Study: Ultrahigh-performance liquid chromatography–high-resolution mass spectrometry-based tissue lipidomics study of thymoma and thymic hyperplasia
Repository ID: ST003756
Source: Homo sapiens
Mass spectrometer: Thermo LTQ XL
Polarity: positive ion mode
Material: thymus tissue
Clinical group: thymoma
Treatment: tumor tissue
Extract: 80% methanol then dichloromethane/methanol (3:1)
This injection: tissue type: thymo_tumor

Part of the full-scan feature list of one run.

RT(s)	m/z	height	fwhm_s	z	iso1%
442	705.521	1.1e4	12	-	-
442	705.491	7.4e3	13	-	-
443	854.572	7.3e4	14	1	38
443	706.544	9.9e3	10	-	-
443	705.483	7.8e3	8	-	-
443	231.116	6.9e3	10	-	-
443	104.106	6.3e3	19	-	-
443	705.687	5.6e3	13	-	-
443	705.548	1.8e4	9	1	52
443	842.622	1.0e4	12	1	67
443	748.584	7.8e3	13	-	-
443	705.501	6.7e3	8	-	-
444	706.621	1.6e4	10	-	-
444	176.399	9.0e3	14	-	-
444	746.632	8.8e3	19	-	-
445	775.552	1.7e4	8	1	54
445	727.570	1.3e4	9	1	60
445	632.522	7.0e3	13	-	-
446	768.588	7.1e3	10	1	39
447	705.628	2.4e4	15	-	-
447	758.540	2.1e4	7	-	-
447	807.633	8.4e3	14	-	-
448	781.619	1.4e4	14	1	47
448	705.529	1.3e4	10	-	-
448	705.653	1.0e4	8	-	-
449	705.536	1.1e4	14	-	-
449	198.696	5.9e3	5	-	-
450	690.541	1.8e4	14	1	37
450	904.635	1.7e4	16	1	84
450	762.597	1.3e4	12	1	49
450	794.784	6.0e3	5	-	-
451	932.619	3.3e4	14	1	54
451	705.570	3.2e4	5	-	-
451	887.561	2.5e4	10	1	51
451	810.570	1.0e4	9	-	-
451	810.632	9.3e3	10	-	-
452	100.734	2.3e4	8	-	-
452	627.533	1.9e4	11	1	37
452	122.125	6.2e3	26	-	-
452	808.630	6.1e3	14	-	-
453	524.502	2.1e4	10	1	35
453	824.612	2.0e4	12	1	37
453	905.640	7.9e3	15	-	-
453	813.620	7.2e3	14	-	-
454	930.603	5.0e4	13	1	59
454	909.542	1.6e4	12	1	55
454	957.523	1.5e4	13	1	55
454	888.563	1.1e4	14	1	64
454	706.537	7.2e3	10	1	44
455	196.815	1.6e4	10	-	-
455	908.598	8.6e3	16	-	-
455	627.499	6.9e3	10	-	-
458	792.551	3.5e4	24	1	50
458	784.529	2.9e4	13	1	62
458	784.646	2.8e4	8	1	45
458	785.531	1.4e4	14	1	45
458	717.557	1.1e4	6	-	-
458	808.617	7.3e3	11	-	-
458	784.859	5.7e3	11	-	-
459	775.546	2.9e4	12	-	-
459	784.707	1.2e4	13	1	49
459	784.453	1.1e4	16	1	59
459	751.536	6.0e3	11	-	-
460	784.538	3.9e4	11	1	64
460	784.638	3.5e4	13	1	36
460	785.638	1.8e4	13	1	36
460	784.683	1.7e4	10	1	63
460	900.550	1.3e4	10	-	-
460	844.616	1.1e4	10	-	-
460	731.604	1.1e4	14	-	-
460	758.606	6.6e3	17	-	-
460	618.148	6.0e3	8	-	-
460	494.563	6.0e3	12	-	-
461	766.601	1.9e4	11	1	48
461	196.399	8.5e3	14	-	-
461	785.676	7.8e3	10	-	-
461	429.270	7.4e3	8	-	-
461	784.325	5.9e3	8	2	120
461	785.449	5.5e3	7	3	86
461	196.148	1.9e4	15	2	14
461	763.530	1.8e4	26	1	27
461	198.703	1.4e4	8	-	-
461	723.561	1.2e4	13	-	-
461	809.610	5.8e3	4	-	-
461	965.854	5.5e3	8	-	-
462	774.542	6.8e4	15	-	-
462	785.657	1.5e4	13	-	-
462	784.798	6.7e3	12	-	-
462	732.606	6.0e3	22	-	-
463	784.657	2.8e4	9	1	40
463	196.817	1.6e4	18	-	-
463	784.699	1.2e4	11	1	62
463	784.411	1.2e4	11	3	85
463	282.279	7.0e3	11	-	-
463	784.339	6.7e3	13	2	86
463	784.902	6.1e3	11	-	-
463	784.265	5.5e3	6	2	153
463	785.415	5.5e3	11	3	99
464	762.527	5.0e4	19	-	-
464	784.513	2.5e4	12	1	47
464	784.666	1.6e4	17	1	69
464	784.741	9.8e3	11	-	-
464	784.440	9.6e3	14	3	75
464	784.424	9.0e3	16	3	108
464	784.876	6.3e3	9	-	-
464	901.552	6.2e3	15	-	-
465	784.503	2.0e4	17	1	66
465	198.704	1.1e4	17	-	-
465	784.789	8.4e3	9	-	-
465	778.536	8.0e3	14	1	37
465	794.810	6.8e3	22	-	-
465	749.615	6.7e3	13	-	-
466	785.613	3.2e4	7	-	-
466	784.650	3.0e4	8	-	-
466	840.562	1.4e4	19	-	-
466	810.520	7.6e3	6	-	-
466	810.544	6.8e3	15	-	-
467	810.670	7.3e3	13	-	-
467	776.546	5.8e3	18	-	-
467	429.262	5.5e3	5	-	-
468	832.579	8.6e3	8	1	42
469	392.286	1.1e4	97	-	-
470	168.123	9.3e3	27	-	-
470	114.065	6.7e3	51	-	-
470	857.597	5.8e3	5	-	-
471	822.597	5.7e4	13	1	45
471	810.563	2.0e4	7	1	50
471	810.643	1.4e4	6	1	51
471	811.577	9.3e3	19	-	-
471	544.455	7.8e3	15	1	47
471	810.660	7.5e3	6	-	-
471	746.540	7.5e3	8	-	-
471	516.424	6.6e3	60	-	-
471	810.532	6.0e3	10	-	-
472	716.557	3.6e4	25	1	33
472	743.604	1.1e4	14	1	37
472	800.555	5.7e3	14	-	-
473	384.346	2.5e4	88	-	-
473	710.570	1.7e4	12	1	44
473	196.813	9.4e3	4	-	-
473	862.619	6.2e3	10	-	-
473	572.487	5.9e3	17	-	-
473	908.618	5.3e3	6	1	52
474	784.559	1.5e4	6	-	-
474	682.538	1.4e4	15	1	42
475	774.603	7.0e3	9	-	-
475	784.538	6.2e3	6	-	-
477	796.627	9.4e3	6	-	-
477	223.148	6.6e3	6	-	-
480	807.633	3.3e4	13	1	46
481	886.629	6.0e4	11	1	53
481	196.817	1.3e4	13	-	-
481	192.150	8.9e3	16	-	-
482	198.702	7.9e3	11	-	-
483	838.619	2.5e4	14	-	-
483	790.567	1.7e4	12	1	41
483	273.493	8.3e3	17	-	-
483	826.554	6.2e3	23	-	-
484	768.630	3.3e4	11	1	47
484	794.571	2.6e4	19	1	52
484	769.628	1.8e4	15	1	26
484	769.560	1.8e4	11	-	-
484	794.557	1.6e4	19	1	56
484	702.586	1.4e4	15	-	-
484	768.513	9.6e3	11	-	-
484	884.555	9.3e3	14	1	54
485	768.546	2.2e4	16	-	-
485	768.643	1.3e4	14	1	46
485	768.674	9.7e3	13	1	39
485	661.641	6.3e3	53	-	-
486	768.567	3.6e4	16	1	69
486	502.291	1.5e4	14	1	18
486	768.659	1.3e4	13	1	51
486	816.584	1.3e4	14	1	43
486	198.654	7.9e3	14	-	-
486	910.571	6.7e3	13	1	51
486	769.532	6.2e3	7	-	-
487	104.070	2.3e4	89	-	-
487	792.571	2.0e4	8	1	50
487	196.815	1.3e4	3	-	-
487	768.502	1.1e4	14	-	-
488	794.685	9.4e3	12	1	46
488	794.704	6.3e3	6	1	56
488	794.497	5.9e3	5	1	60
488	228.149	5.4e3	54	-	-
489	794.631	2.8e4	16	1	64
490	794.661	1.2e4	9	1	53
492	151.096	6.6e3	74	-	-
494	790.548	1.6e4	24	-	-
494	522.595	8.6e3	45	-	-
494	811.557	6.2e3	14	-	-
494	725.556	5.6e3	12	-	-
495	724.495	1.2e4	12	-	-
496	799.602	2.7e4	21	-	-
496	522.522	1.5e4	10	1	37
496	822.623	1.2e4	26	-	-
496	660.638	1.2e4	61	-	-
496	834.664	6.6e3	10	-	-
496	856.577	6.1e3	12	-	-
496	724.588	5.6e3	8	-	-
496	792.553	7.4e4	12	1	47
497	860.613	2.7e4	13	1	54
497	746.507	1.2e4	14	-	-
497	811.575	1.1e4	15	-	-
497	775.592	8.8e3	12	-	-
497	212.149	6.2e3	28	-	-
497	840.492	6.1e3	15	-	-
497	772.558	5.9e3	12	-	-
498	798.599	8.0e4	18	-	-
498	594.580	9.2e3	10	-	-
498	811.566	9.1e3	15	-	-
498	800.603	8.5e3	17	-	-
498	794.836	6.7e3	8	-	-
498	202.652	5.5e3	15	-	-
499	780.588	4.9e4	14	1	38
499	196.812	1.2e4	9	-	-
499	811.635	8.9e3	16	-	-
499	832.579	6.8e3	14	-	-
501	810.638	2.5e4	16	1	46
501	834.634	1.9e4	13	1	48
501	810.561	1.8e4	15	-	-
501	810.571	1.7e4	15	-	-
501	834.561	1.5e4	15	-	-
501	268.300	9.0e3	13	-	-
501	198.708	8.4e3	15	-	-
501	839.622	7.0e3	18	-	-
501	167.012	6.6e3	27	-	-
501	810.650	6.4e3	18	-	-
501	794.819	6.1e3	22	-	-
501	725.560	5.6e3	13	-	-
502	810.628	1.7e4	17	-	-
502	810.549	6.9e3	11	-	-
502	607.365	6.5e3	11	-	-
503	738.547	1.3e4	15	-	-
503	834.642	1.2e4	14	1	75
503	714.585	8.8e3	10	1	43
504	708.487	2.2e4	13	-	-
504	680.509	1.4e4	10	-	-
504	680.458	1.3e4	11	1	42
504	196.817	1.3e4	6	-	-
504	551.300	8.7e3	13	-	-
504	708.556	7.4e3	19	-	-
504	429.281	5.5e3	8	-	-
505	708.544	1.7e4	14	1	59
505	807.614	1.1e4	16	-	-
505	685.434	9.1e3	12	1	47
505	708.460	8.4e3	12	-	-
505	663.435	6.6e3	7	-	-
505	551.308	5.6e3	8	-	-
505	846.633	5.5e3	13	1	37
506	754.536	4.1e4	12	1	42
506	930.603	2.0e4	14	1	54
506	709.482	8.8e3	13	-	-
506	744.622	7.4e3	17	-	-
506	122.096	6.7e3	17	-	-
506	780.551	5.9e3	17	1	53
507	862.629	3.4e4	24	1	57
507	764.572	2.9e4	13	1	47
507	607.371	7.3e3	9	1	59
507	177.130	5.4e3	15	-	-
508	100.736	1.9e4	11	-	-
508	680.462	1.6e4	6	-	-
508	130.086	1.4e4	68	-	-
508	680.502	1.4e4	9	1	38
508	731.489	1.0e4	13	1	49
508	911.558	7.1e3	6	-	-
508	681.508	7.1e3	6	-	-
509	658.539	2.5e4	13	1	44
509	196.814	1.1e4	12	-	-
509	708.567	8.7e3	11	-	-
509	808.617	7.9e3	8	-	-
510	686.570	3.6e4	13	1	42
510	610.538	1.0e4	10	1	37
510	144.101	9.2e3	11	-	-
510	708.577	6.0e3	9	-	-
511	792.587	3.4e4	13	1	41
511	806.602	8.4e3	18	-	-
511	934.635	7.1e3	12	1	59
511	1052.704	6.8e3	11	-	-
511	608.370	5.8e3	21	-	-
512	174.160	7.0e4	56	-	-
512	358.367	1.3e4	60	1	33
512	709.491	5.8e3	5	-	-
513	530.345	1.1e4	19	1	38
513	267.982	8.6e3	20	-	-
513	280.162	7.8e3	18	-	-
513	221.060	7.5e3	47	-	-
513	256.175	6.7e3	51	-	-
513	460.267	5.8e3	31	1	34
514	429.404	5.6e4	20	1	17
514	311.013	5.5e4	62	-	-
514	171.149	3.7e4	62	-	-
514	250.956	2.6e4	14	-	-
514	330.336	1.8e4	59	-	-
514	186.043	8.2e3	60	-	-
514	143.154	6.1e3	23	-	-
515	116.143	3.0e4	55	-	-
515	719.604	2.8e4	14	1	45
515	117.138	2.4e4	23	-	-
515	104.106	1.2e4	16	-	-
515	100.111	1.1e4	38	-	-
515	251.143	6.5e3	64	-	-
515	712.585	5.7e3	10	1	46
516	113.107	3.7e4	65	-	-
516	436.341	3.3e4	13	1	20
516	115.122	2.7e4	23	-	-
516	274.274	2.1e4	55	-	-
516	125.107	1.5e4	41	-	-
516	324.216	9.8e3	10	-	-
516	139.122	8.3e3	11	-	-
517	111.091	2.3e4	54	-	-
517	130.158	1.4e4	15	-	-
517	777.559	1.3e4	15	-	-
517	103.122	1.2e4	13	-	-
517	302.305	8.2e3	15	-	-
517	141.113	7.8e3	37	-	-
517	636.554	7.7e3	8	-	-
517	608.523	6.7e3	17	-	-
518	145.169	5.4e4	55	-	-
518	116.106	7.7e3	58	-	-
518	126.054	6.8e3	19	-	-
519	265.008	5.7e3	23	-	-
520	776.556	3.5e4	23	-	-
520	734.537	3.3e4	4	-	-
521	752.556	3.9e4	10	1	45
521	726.544	2.3e4	14	-	-
521	1076.028	9.7e3	8	1	79
522	520.507	3.7e4	11	1	27
522	782.602	2.5e4	14	1	59
522	521.510	1.3e4	14	-	-
522	735.643	1.1e4	3	-	-
522	704.557	7.3e3	11	1	60
522	560.499	7.0e3	9	-	-
523	750.597	3.1e4	10	1	40
523	822.597	5.9e3	10	-	-
523	172.133	5.9e3	90	-	-
523	551.303	5.7e3	12	-	-
524	196.818	2.2e4	6	-	-
524	850.534	2.1e4	12	1	50
524	727.547	1.0e4	22	-	-
524	551.294	5.5e3	6	-	-
525	756.548	4.4e4	11	1	51
525	736.598	3.0e4	12	-	-
525	734.482	3.0e4	16	-	-
525	736.483	1.1e4	15	-	-
525	538.505	1.0e4	10	-	-
525	735.282	9.9e3	5	-	-
525	734.186	9.3e3	6	-	-
525	735.012	8.7e3	8	-	-
525	735.324	8.3e3	6	-	-
525	735.417	8.0e3	13	-	-
525	745.556	7.4e3	8	-	-
525	734.251	5.9e3	6	-	-
525	753.579	5.8e3	7	-	-
526	734.319	1.6e4	4	2	106
526	734.769	1.5e4	16	-	-
526	734.748	1.5e4	9	2	61
526	734.334	1.4e4	6	-	-
526	734.358	1.2e4	8	2	80
526	734.960	1.0e4	10	2	115
526	629.522	7.1e3	6	-	-
527	734.443	3.0e4	12	1	59
527	734.432	2.6e4	12	3	83
527	734.796	1.6e4	7	-	-
527	183.770	1.4e4	11	-	-
527	781.589	8.3e3	10	-	-
527	817.564	7.0e3	15	-	-
527	733.568	6.9e3	10	-	-
527	737.179	6.2e3	13	-	-
528	760.623	8.5e4	7	1	44
528	760.541	5.4e4	5	1	47
528	735.679	1.5e4	9	-	-
528	734.898	1.4e4	8	2	77
528	734.876	1.2e4	9	-	-
528	735.697	1.2e4	6	-	-
528	618.174	1.1e4	9	-	-
528	772.520	1.0e4	14	-	-
528	736.889	9.7e3	15	-	-
528	783.057	8.1e3	6	-	-
528	759.066	8.1e3	5	-	-
528	315.397	7.2e3	8	-	-
528	183.645	4.1e4	15	2	12
528	196.814	3.1e4	6	-	-
528	735.456	2.3e4	4	-	-
528	737.593	2.2e4	13	-	-
528	735.490	2.1e4	15	-	-
528	700.526	1.8e4	19	1	46
528	734.309	1.7e4	5	2	96
528	735.484	1.4e4	14	-	-
528	734.950	1.3e4	11	-	-
528	734.836	1.2e4	9	-	-
528	757.619	1.1e4	10	-	-
528	1149.835	9.9e3	8	-	-
528	734.212	9.6e3	9	-	-
528	778.572	9.3e3	7	-	-
528	734.938	9.1e3	11	-	-
528	735.112	8.9e3	7	3	198
528	163.128	8.5e3	10	-	-
528	746.059	7.1e3	10	-	-
528	740.042	7.1e3	7	-	-
